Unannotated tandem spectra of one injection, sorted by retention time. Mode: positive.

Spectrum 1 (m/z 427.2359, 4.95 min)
mass/charge	Intensity
159.204	93
185.197	643
203.138	212
237.183	87
269.071	355
295.147	106
297.271	282
315.208	1000
325.242	127
334.016	161
335.068	99
339.262	128
345.166	142
353.180	133
367.079	417
369.181	217
381.351	123
383.167	111
391.175	113
396.755	108
409.260	821
410.250	544

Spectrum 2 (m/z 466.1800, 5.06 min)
mass/charge	Intensity
104.107	515
184.074	1000
258.111	27
283.227	36
337.025	29
393.087	218
448.283	140
449.149	29

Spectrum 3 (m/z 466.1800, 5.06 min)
mass/charge	Intensity
104.095	89
184.056	191
448.279	642
449.117	1000

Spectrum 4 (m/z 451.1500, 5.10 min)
mass/charge	Intensity
117.010	35
147.117	41
148.121	36
156.077	42
165.031	151
175.016	49
231.079	75
260.993	329
261.997	147
262.997	106
275.068	38
313.120	55
321.030	59
331.131	1000
338.028	38
339.040	128
369.184	74
377.092	405
387.194	520
394.091	131
395.103	914
433.155	524

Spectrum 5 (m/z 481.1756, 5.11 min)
mass/charge	Intensity
165.032	75
181.027	77
189.032	25
195.042	408
245.095	62
283.110	31
313.121	101
369.051	112
369.184	113
425.114	1000
481.176	356

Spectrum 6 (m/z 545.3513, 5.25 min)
mass/charge	Intensity
197.156	223
199.952	162
252.274	132
283.179	129
353.415	126
355.177	164
377.214	156
397.366	152
399.118	137
419.216	280
455.468	167
459.853	114
478.274	310
482.412	284
485.241	202
487.121	185
489.150	139
521.760	175
527.217	1000
533.769	146
535.787	158
536.561	119

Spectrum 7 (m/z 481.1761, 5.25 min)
mass/charge	Intensity
165.031	61
181.027	113
189.032	44
195.042	361
245.094	120
283.110	26
313.121	85
369.051	110
369.184	98
425.114	1000
481.176	319

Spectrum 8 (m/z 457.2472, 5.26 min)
mass/charge	Intensity
98.096	62
156.139	1000
157.142	146
177.815	36
213.008	734
235.250	35
254.917	38
325.163	51
401.029	68

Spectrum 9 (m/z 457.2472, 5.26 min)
mass/charge	Intensity
156.200	852
157.162	102
212.995	344
267.159	124
297.219	75
325.180	115
369.219	101
374.925	81
381.311	117
383.225	105
385.148	87
390.482	116
397.184	309
398.344	130
399.255	243
401.046	295
411.291	86
413.300	239
421.290	83
438.513	117
439.230	1000
440.155	201

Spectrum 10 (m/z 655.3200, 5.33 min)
mass/charge	Intensity
283.110	33
313.121	74
369.184	220
487.129	32
543.192	487
599.255	1000
655.318	638

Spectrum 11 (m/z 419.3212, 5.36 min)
mass/charge	Intensity
162.118	26
163.115	58
191.087	140
192.074	132
209.091	1000
372.299	75
373.309	98
400.309	182
401.292	260

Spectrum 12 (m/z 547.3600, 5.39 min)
mass/charge	Intensity
211.243	66
417.281	68
425.312	120
457.397	164
458.310	123
459.405	163
475.110	62
485.715	87
487.149	685
488.432	176
489.404	113
499.191	58
503.320	144
511.286	86
512.329	79
515.269	92
526.276	81
528.426	82
529.416	900
530.405	1000
538.331	168
541.020	205

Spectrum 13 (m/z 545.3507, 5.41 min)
mass/charge	Intensity
223.165	229
267.170	588
295.704	309
313.333	200
321.183	214
356.175	216
386.425	364
442.358	257
445.250	290
446.421	253
469.353	499
472.463	315
485.096	1000
502.136	238
509.218	518
514.757	254
517.263	253
519.851	285
525.116	289
527.263	672
529.342	198
536.640	855

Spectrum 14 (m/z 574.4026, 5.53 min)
mass/charge	Intensity
301.191	76
312.944	80
480.977	177
487.327	81
488.366	98
497.394	361
498.261	85
502.496	86
513.466	81
514.273	156
515.163	120
516.315	206
517.132	117
525.175	207
528.392	117
537.602	102
539.255	472
544.257	86
548.301	85
556.219	655
557.282	1000
565.525	203

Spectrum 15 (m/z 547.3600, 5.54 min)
mass/charge	Intensity
237.275	42
329.220	45
343.177	36
387.157	39
441.375	33
447.034	53
459.314	36
465.418	41
485.993	36
487.289	489
488.317	113
489.312	127
491.231	35
503.301	151
505.332	39
512.362	39
514.889	44
529.302	993
530.400	1000
538.206	172
538.958	113
541.268	45

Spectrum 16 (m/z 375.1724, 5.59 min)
mass/charge	Intensity
263.048	467
319.110	1000
375.173	601

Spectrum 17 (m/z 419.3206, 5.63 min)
mass/charge	Intensity
133.084	46
134.091	36
149.079	24
150.086	23
162.111	228
163.117	481
190.084	58
191.090	859
191.111	25
192.096	1000
208.117	26
209.123	704
372.310	43
373.316	93

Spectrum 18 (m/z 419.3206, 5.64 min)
mass/charge	Intensity
162.172	29
163.182	57
190.193	25
191.148	149
192.143	142
209.144	1000
372.314	79
373.311	109
400.356	185
401.284	271

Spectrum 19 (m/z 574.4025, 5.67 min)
mass/charge	Intensity
299.010	125
378.791	125
465.326	172
487.355	270
488.438	306
497.496	356
500.491	174
502.460	203
507.539	129
515.374	252
520.534	318
524.558	300
529.319	159
531.457	150
538.489	132
539.477	419
555.453	169
556.519	716
557.417	1000
559.512	136
565.122	235
566.436	205

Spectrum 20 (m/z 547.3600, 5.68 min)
mass/charge	Intensity
253.223	41
283.149	44
287.310	36
431.411	80
447.330	40
459.260	55
460.802	41
465.431	35
487.245	812
488.369	211
491.417	36
501.546	45
511.437	52
512.409	52
521.360	39
527.548	59
528.506	41
529.367	702
530.361	803
536.540	54
538.177	1000
538.960	195

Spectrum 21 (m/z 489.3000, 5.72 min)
mass/charge	Intensity
119.106	22
167.850	25
228.944	23
239.136	23
287.101	24
294.930	24
319.111	59
320.113	165
321.116	167
349.204	30
375.173	86
376.177	674
377.179	1000
381.898	25
387.042	24
433.242	181
453.940	27

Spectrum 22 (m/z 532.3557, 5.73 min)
mass/charge	Intensity
319.110	35
375.173	1000
431.236	879
487.299	302

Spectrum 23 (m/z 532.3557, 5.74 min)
mass/charge	Intensity
431.212	224
487.277	1000
487.985	30

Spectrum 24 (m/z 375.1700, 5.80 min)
mass/charge	Intensity
263.048	264
319.110	1000
375.173	988

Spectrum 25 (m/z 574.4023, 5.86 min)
mass/charge	Intensity
274.198	83
292.201	74
309.100	75
383.141	78
384.079	68
400.911	93
487.263	155
489.466	75
497.460	190
514.301	142
515.340	89
517.251	68
525.205	85
530.461	104
539.260	307
547.170	78
548.212	106
556.444	1000
557.430	784
558.268	76
562.481	93
565.292	166

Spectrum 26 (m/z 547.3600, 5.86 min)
mass/charge	Intensity
251.727	22
471.229	28
475.176	78
475.928	33
487.261	269
488.331	74
489.314	32
511.434	26
529.354	302
530.397	252
538.157	1000
538.942	236

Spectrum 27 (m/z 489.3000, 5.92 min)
mass/charge	Intensity
114.067	55
121.065	98
133.086	224
134.089	67
165.090	159
166.094	69
174.977	66
213.141	52
234.192	85
277.216	70
278.222	143
319.110	49
320.113	139
321.117	141
359.201	83
360.211	160
375.170	102
376.176	658
377.180	1000
433.241	173
469.305	55
472.343	59

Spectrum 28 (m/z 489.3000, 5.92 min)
mass/charge	Intensity
376.190	82
377.150	96
431.310	79
432.254	579
433.207	1000
471.327	631
472.283	650

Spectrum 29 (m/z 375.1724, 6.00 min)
mass/charge	Intensity
263.048	473
319.110	1000
375.174	606

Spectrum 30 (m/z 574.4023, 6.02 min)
mass/charge	Intensity
295.300	20
472.533	92
481.106	1000
481.917	164
487.334	68
488.441	36
507.379	82
515.130	23
520.536	30
539.242	64
557.235	120
565.472	23

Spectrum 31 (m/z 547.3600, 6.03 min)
mass/charge	Intensity
135.096	34
315.346	38
320.255	47
379.426	67
431.224	42
432.277	65
458.195	37
469.111	58
473.417	68
479.311	39
486.538	131
487.418	1000
488.346	396
489.364	64
491.337	106
506.989	36
511.392	46
515.102	35
528.363	53
529.443	485
530.403	501
538.878	188

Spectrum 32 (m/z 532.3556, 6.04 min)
mass/charge	Intensity
431.254	214
487.224	1000
515.411	107

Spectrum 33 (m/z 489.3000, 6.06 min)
mass/charge	Intensity
121.065	106
133.086	259
134.089	56
165.092	118
166.094	84
177.112	65
209.120	62
210.120	61
233.190	69
234.194	61
263.034	55
277.217	90
278.221	164
320.114	133
321.115	148
359.205	73
360.210	100
375.145	96
376.176	649
377.179	1000
380.245	52
433.240	132

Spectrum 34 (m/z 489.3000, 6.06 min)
mass/charge	Intensity
376.174	80
377.133	112
431.287	44
432.286	386
433.214	1000
471.323	217
472.301	379

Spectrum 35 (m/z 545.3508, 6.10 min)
mass/charge	Intensity
209.255	111
262.199	247
267.177	179
280.251	172
313.205	72
355.412	171
395.178	82
397.347	159
403.706	121
413.178	251
422.280	244
427.362	102
443.454	191
470.342	80
485.279	200
487.359	47
488.246	151
489.165	1000
526.800	662
530.253	273

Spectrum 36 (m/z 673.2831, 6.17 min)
mass/charge	Intensity
198.993	58
331.087	162
387.150	195
505.095	224
561.158	1000
617.220	674
673.283	137

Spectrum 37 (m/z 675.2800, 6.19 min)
mass/charge	Intensity
333.084	59
389.147	127
507.093	100
561.161	21
562.162	93
563.156	775
618.225	104
619.219	1000
675.283	372

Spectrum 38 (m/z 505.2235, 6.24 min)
mass/charge	Intensity
112.883	40
210.827	42
239.047	91
275.024	1000
292.693	41
330.994	44
331.087	642
371.161	46
375.169	97
376.177	265
379.888	37
432.239	224
433.395	38
447.177	49
449.033	374
488.297	69

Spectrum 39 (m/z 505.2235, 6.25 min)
mass/charge	Intensity
274.988	45
331.194	23
417.263	21
445.290	48
449.067	220
487.446	168
488.271	1000
489.157	21

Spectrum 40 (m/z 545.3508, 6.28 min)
mass/charge	Intensity
311.280	108
343.118	90
345.202	100
371.113	110
444.134	164
445.153	103
457.366	97
459.430	136
460.993	96
469.333	122
471.232	122
478.355	290
485.112	730
486.265	307
487.341	972
489.192	227
491.827	379
501.153	170
509.140	121
513.252	168
527.193	1000
528.398	603

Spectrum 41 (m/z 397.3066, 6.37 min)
mass/charge	Intensity
197.133	77
209.039	163
225.040	71
239.169	64
251.111	77
267.193	241
271.147	177
277.231	68
281.144	79
285.242	93
295.083	96
309.179	243
337.181	748
338.103	107
339.244	143
351.288	303
353.234	84
355.215	133
361.260	183
365.044	121
379.266	1000
380.130	154

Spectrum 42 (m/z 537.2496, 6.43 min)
mass/charge	Intensity
281.061	64
335.150	54
349.182	52
419.482	51
433.399	86
435.294	60
444.093	62
477.107	331
478.089	95
479.139	601
491.410	104
493.212	121
495.106	58
501.292	76
504.117	136
505.244	54
518.501	125
519.313	522
520.198	326
527.770	75
528.535	300
537.249	1000

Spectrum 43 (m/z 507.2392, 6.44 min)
mass/charge	Intensity
133.086	231
159.033	92
173.950	244
175.016	123
188.018	77
220.904	94
230.946	72
239.048	142
240.938	166
275.029	83
277.021	1000
293.070	75
310.835	97
333.084	749
346.319	103
369.299	114
397.704	73
417.032	86
451.030	318
460.943	101
488.948	338

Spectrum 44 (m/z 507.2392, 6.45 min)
mass/charge	Intensity
277.051	104
321.281	43
333.170	129
377.322	55
406.075	47
407.284	55
413.166	54
414.746	139
419.239	77
422.241	48
425.232	83
445.414	74
447.234	346
449.250	198
451.112	255
461.516	52
465.228	63
471.353	126
479.335	50
489.241	619
490.357	184
498.817	1000

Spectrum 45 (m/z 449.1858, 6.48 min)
mass/charge	Intensity
129.021	31
131.042	30
147.010	82
165.006	34
243.000	1000
393.148	38
417.093	247
431.470	116
432.431	30

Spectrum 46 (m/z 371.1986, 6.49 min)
mass/charge	Intensity
83.094	63
101.078	50
159.008	471
165.015	85
211.053	70
215.067	1000
315.177	59
325.284	32
353.204	29
355.074	137

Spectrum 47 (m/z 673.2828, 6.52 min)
mass/charge	Intensity
198.993	66
331.087	168
387.150	197
505.095	224
561.158	1000
617.221	693
673.284	137

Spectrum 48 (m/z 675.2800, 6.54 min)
mass/charge	Intensity
200.990	21
333.084	72
388.154	24
389.147	139
507.093	109
561.160	30
562.162	117
563.156	810
618.224	144
619.219	1000
675.283	361

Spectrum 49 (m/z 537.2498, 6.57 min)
mass/charge	Intensity
281.095	74
299.268	53
327.245	143
335.252	57
368.233	55
413.361	64
429.916	105
433.202	192
437.047	1000
437.759	104
449.286	68
466.429	67
477.214	278
479.194	905
493.167	129
501.446	94
502.399	64
504.142	192
519.189	631
520.239	547
528.329	270
529.027	73

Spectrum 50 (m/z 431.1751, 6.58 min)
mass/charge	Intensity
159.169	46
213.172	20
215.115	171
223.004	42
241.202	144
243.162	58
271.220	385
279.094	160
311.275	22
319.074	212
321.001	24
335.156	1000
335.807	27
353.226	68
373.203	25
375.120	951
395.274	55
413.349	91
414.158	34

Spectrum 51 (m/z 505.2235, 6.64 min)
mass/charge	Intensity
141.070	27
175.016	60
239.047	114
275.024	1000
293.035	29
331.087	685
349.096	34
449.033	344

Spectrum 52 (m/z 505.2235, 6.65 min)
mass/charge	Intensity
275.000	319
276.014	33
331.021	280
375.096	28
385.279	29
404.940	148
431.269	25
434.178	41
445.061	130
446.144	41
447.336	69
449.011	1000
450.000	129
460.458	25
461.367	72
463.226	28
469.349	43
486.372	117
487.333	425
488.298	955
489.053	33
496.917	44

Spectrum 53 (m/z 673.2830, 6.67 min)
mass/charge	Intensity
198.993	63
331.087	171
387.150	195
505.095	228
561.158	1000
617.221	708
673.284	145

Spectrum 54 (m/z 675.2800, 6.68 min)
mass/charge	Intensity
200.989	55
331.087	24
332.090	26
333.084	144
387.149	23
388.153	30
389.147	171
506.100	37
507.093	211
561.158	41
562.161	168
563.156	1000
618.224	103
619.219	696
675.282	140

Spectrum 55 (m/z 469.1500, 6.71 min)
mass/charge	Intensity
283.224	59
329.281	57
339.294	37
367.309	48
375.207	75
381.270	40
395.324	28
397.322	29
409.280	211
410.356	47
411.295	52
413.203	36
415.457	32
423.249	59
425.306	31
427.306	42
433.443	169
437.340	34
450.536	181
451.380	1000
452.372	323
460.977	41

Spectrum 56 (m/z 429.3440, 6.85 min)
mass/charge	Intensity
117.029	25
163.210	43
191.172	52
270.196	185
299.227	21
341.036	117
355.247	21
369.114	65
371.276	1000
373.248	51
383.298	21
388.238	21
397.363	24
401.432	207
411.264	325
412.294	48
423.783	28

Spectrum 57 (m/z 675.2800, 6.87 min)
mass/charge	Intensity
200.989	53
331.087	26
332.090	22
333.084	142
387.150	22
388.153	32
389.147	177
506.100	33
507.093	208
561.159	37
562.161	160
563.156	1000
618.224	97
619.219	680
675.283	134

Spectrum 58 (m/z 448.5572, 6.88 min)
mass/charge	Intensity
99.078	42
101.124	43
129.046	854
130.028	53
131.035	1000
132.025	80
141.101	118
142.161	79
148.063	266
191.185	64
192.095	75
209.114	218
210.117	253
275.032	204
289.125	114
290.251	162
308.186	50
348.730	265
390.201	35
401.360	48
429.680	198
439.740	65

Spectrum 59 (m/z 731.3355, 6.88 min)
mass/charge	Intensity
96.897	32
133.085	53
212.972	40
228.144	36
322.767	34
358.245	34
387.148	75
480.762	31
498.016	32
505.096	45
507.075	40
513.935	33
561.158	518
594.164	31
599.254	33
616.108	31
617.220	1000
673.283	652
675.141	158
694.701	34
707.662	33
713.093	36

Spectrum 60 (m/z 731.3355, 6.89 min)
mass/charge	Intensity
654.475	23
673.322	1000
675.251	44
713.493	82
714.523	85

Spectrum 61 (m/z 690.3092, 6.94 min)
mass/charge	Intensity
504.334	55
505.245	131
506.195	98
558.885	81
560.227	48
590.982	63
599.517	65
602.490	60
605.257	97
613.374	384
629.628	51
630.384	242
631.583	163
632.399	100
645.934	62
647.498	99
664.820	67
671.689	151
672.573	713
673.471	1000
681.255	120
682.057	56

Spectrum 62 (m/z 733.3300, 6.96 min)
mass/charge	Intensity
343.222	52
353.197	43
547.335	169
614.513	43
629.394	55
649.342	47
659.407	71
660.478	120
661.366	88
670.616	47
672.617	93
673.345	137
674.323	216
675.327	667
677.238	44
687.398	109
689.427	89
694.365	42
697.333	83
714.000	77
715.451	1000
716.488	454

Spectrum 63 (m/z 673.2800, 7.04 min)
mass/charge	Intensity
331.087	54
333.103	21
387.150	140
505.095	92
561.158	717
617.220	1000

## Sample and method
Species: Homo sapiens
Mass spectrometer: LTQ Velos ETD
Sample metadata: method: LC-MS/MS lipidomics, positive mode; clinical group: reference population, no known metabolic disease; material: cerebrospinal fluid
Data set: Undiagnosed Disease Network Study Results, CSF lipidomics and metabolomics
